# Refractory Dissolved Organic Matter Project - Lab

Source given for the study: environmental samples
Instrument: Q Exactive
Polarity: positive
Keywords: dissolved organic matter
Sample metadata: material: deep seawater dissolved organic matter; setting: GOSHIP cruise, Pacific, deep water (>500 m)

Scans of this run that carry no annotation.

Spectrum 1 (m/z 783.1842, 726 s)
167.191 (2), 253.897 (2), 288.203 (1), 333.299 (2), 351.045 (2)
378.000 (2), 442.886 (2), 502.733 (1), 517.625 (2), 607.232 (2)
676.017 (2), 764.594 (2), 783.183 (100)

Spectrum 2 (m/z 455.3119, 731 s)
56.889 (4), 114.974 (5), 116.988 (4), 141.126 (21), 167.875 (5)
171.003 (15), 181.119 (10), 182.842 (5), 189.015 (10), 192.800 (4)
207.911 (5), 315.155 (100), 329.134 (15), 329.172 (35), 338.952 (4)
355.142 (6), 357.165 (10), 371.182 (7)

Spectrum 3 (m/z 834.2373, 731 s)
91.057 (32), 114.073 (10), 149.044 (23), 167.055 (55), 168.057 (8)
169.052 (7), 221.084 (17), 225.042 (27), 226.044 (9), 227.040 (7)
239.094 (84), 240.096 (22), 241.092 (25), 285.008 (21), 286.011 (9)
287.009 (10), 299.061 (100), 300.062 (33), 301.059 (41), 303.019 (13)
344.974 (16), 345.979 (7), 346.973 (12), 355.069 (71), 356.070 (48)
357.067 (54), 359.027 (42), 360.026 (21), 361.026 (29), 373.079 (15)
375.079 (11), 415.040 (9), 416.043 (7), 417.036 (9), 418.996 (11)
420.994 (9)

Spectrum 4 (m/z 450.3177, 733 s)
358.307 (25), 360.323 (100), 404.312 (9), 450.318 (81)

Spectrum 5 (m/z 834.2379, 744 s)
73.046 (7), 91.057 (30), 114.072 (10), 149.044 (20), 167.055 (57)
168.055 (11), 221.083 (18), 225.042 (33), 226.043 (7), 239.094 (91)
240.094 (27), 241.091 (23), 268.977 (8), 281.050 (8), 285.008 (22)
287.006 (7), 299.060 (100), 300.061 (41), 301.058 (49), 303.018 (15)
304.019 (7), 344.974 (15), 346.974 (9), 355.068 (93), 356.069 (55)
357.066 (73), 359.026 (48), 360.027 (20), 361.025 (36), 373.078 (19)
375.078 (12), 415.036 (11), 416.037 (8), 417.034 (11), 418.994 (11)
420.993 (12)

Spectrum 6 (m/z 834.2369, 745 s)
91.057 (30), 114.072 (7), 149.044 (20), 167.055 (58), 168.055 (10)
221.083 (16), 225.042 (28), 226.043 (8), 227.038 (8), 239.094 (88)
240.094 (29), 241.091 (22), 268.977 (7), 281.050 (8), 285.007 (23)
286.008 (10), 299.060 (100), 300.061 (35), 301.058 (43), 303.018 (13)
344.973 (15), 345.975 (8), 346.971 (12), 355.068 (86), 356.069 (43)
357.066 (61), 359.026 (42), 360.027 (18), 361.025 (34), 373.078 (14)
374.080 (9), 375.077 (10), 415.034 (11), 417.034 (13), 418.994 (8)
420.993 (10)

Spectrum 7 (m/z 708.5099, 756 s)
439.202 (10), 495.264 (100), 551.327 (71), 607.388 (18)

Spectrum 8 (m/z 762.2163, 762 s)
91.057 (39), 92.056 (6), 114.073 (12), 116.070 (5), 149.044 (16)
151.042 (7), 167.055 (76), 168.055 (22), 169.051 (26), 225.042 (22)
226.044 (11), 227.040 (13), 239.094 (42), 240.095 (26), 241.091 (26)
283.050 (8), 287.006 (7), 299.061 (83), 300.062 (60), 301.058 (100)
302.059 (29), 303.056 (23), 344.977 (8), 346.972 (17), 355.072 (11)
356.072 (7), 357.066 (22), 359.026 (27), 360.027 (27), 361.025 (71)
362.025 (28), 363.022 (21), 416.037 (5), 417.035 (22), 418.034 (8)
419.031 (14)

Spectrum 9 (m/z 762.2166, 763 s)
91.057 (33), 93.054 (7), 114.073 (16), 149.044 (19), 167.055 (58)
168.055 (15), 169.051 (28), 221.083 (8), 225.042 (17), 226.043 (10)
227.040 (12), 239.094 (36), 240.094 (17), 241.092 (26), 242.092 (7)
299.061 (75), 300.062 (59), 301.058 (100), 302.058 (27), 303.054 (18)
346.973 (20), 347.976 (8), 348.972 (8), 356.069 (9), 357.068 (20)
358.068 (7), 359.028 (26), 359.067 (7), 360.027 (30), 361.025 (76)
362.025 (21), 363.022 (25), 416.036 (7), 417.033 (17), 418.036 (11)
419.033 (11)

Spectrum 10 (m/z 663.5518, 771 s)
110.078 (1), 319.787 (1), 439.201 (7), 495.264 (33), 551.325 (14)
663.550 (100)

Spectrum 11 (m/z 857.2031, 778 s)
152.020 (2), 251.916 (2), 305.245 (2), 317.139 (2), 422.260 (2)
459.387 (2), 509.380 (2), 561.482 (12), 570.761 (2), 592.924 (2)
601.514 (11), 623.205 (2), 650.064 (2), 718.047 (2), 762.546 (2)
857.202 (100)

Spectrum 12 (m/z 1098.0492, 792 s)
90.102 (6), 141.929 (6), 198.071 (7), 203.023 (7), 256.255 (7)
297.115 (6), 361.783 (7), 558.733 (8), 559.512 (37), 560.518 (100)
561.519 (51), 604.882 (6), 605.760 (6), 649.133 (7), 1003.669 (9)

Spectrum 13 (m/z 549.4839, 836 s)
90.976 (17), 114.017 (6), 166.169 (7), 192.946 (7), 200.771 (6)
208.977 (6), 252.240 (7), 301.083 (6), 487.161 (6), 518.362 (7)
549.481 (100)

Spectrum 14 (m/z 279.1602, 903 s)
58.034 (12), 71.992 (10), 78.966 (9), 91.869 (11), 112.930 (11)
125.066 (11), 149.023 (100), 161.132 (12), 165.068 (11), 191.105 (12)
194.042 (11), 205.085 (11), 219.100 (28), 233.116 (26), 251.262 (13)
261.111 (20), 261.146 (18), 261.797 (11), 279.160 (33)

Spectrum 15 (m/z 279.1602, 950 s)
64.067 (15), 78.000 (12), 119.026 (14), 133.045 (13), 149.023 (100)
152.846 (16), 177.090 (17), 187.237 (13), 191.107 (25), 205.085 (17)
215.105 (17), 233.116 (33), 261.108 (14), 261.147 (18), 279.159 (33)
